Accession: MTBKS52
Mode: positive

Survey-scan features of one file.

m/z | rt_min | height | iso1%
113.016 | 11.08 | 1.9e1 | -
144.987 | 11.08 | 9.1e0 | -
114.976 | 11.08 | 8.1e0 | -
137.963 | 11.08 | 7.1e0 | -
259.218 | 11.08 | 6.2e0 | -
126.965 | 11.08 | 6.1e0 | -
471.175 | 11.08 | 5.1e0 | -
117.962 | 11.09 | 9.1e0 | -
111.519 | 11.09 | 2.3e1 | -
109.019 | 11.10 | 5.1e0 | -
633.218 | 11.12 | 1.5e1 | -
300.978 | 11.12 | 5.1e0 | -
148.968 | 11.13 | 5.1e0 | -
102.507 | 11.13 | 5.1e0 | -
155.972 | 11.13 | 3.0e0 | -
633.204 | 11.14 | 2.6e1 | -
110.521 | 11.14 | 9.1e0 | -
278.219 | 11.15 | 1.9e1 | -
623.254 | 11.15 | 4.1e0 | -
141.000 | 11.16 | 1.7e1 | -
100.010 | 11.16 | 1.4e1 | -
522.903 | 11.16 | 3.0e0 | -
481.654 | 11.17 | 3.0e0 | -
103.956 | 11.17 | 3.0e0 | -
505.264 | 11.18 | 2.5e1 | -
278.225 | 11.18 | 1.4e1 | -
223.988 | 11.18 | 9.1e0 | -
126.949 | 11.19 | 3.6e0 | -
137.966 | 11.19 | 3.0e0 | -
633.210 | 11.20 | 1.9e1 | -
111.984 | 11.20 | 1.7e1 | -
169.980 | 11.20 | 1.3e1 | -
142.989 | 11.20 | 1.1e1 | -
102.510 | 11.20 | 5.1e0 | -
109.021 | 11.20 | 4.1e0 | -
241.887 | 11.21 | 2.9e1 | -
634.235 | 11.21 | 6.0e0 | -
337.271 | 11.22 | 1.5e1 | -
523.283 | 11.23 | 1.9e1 | -
159.967 | 11.23 | 1.1e1 | -
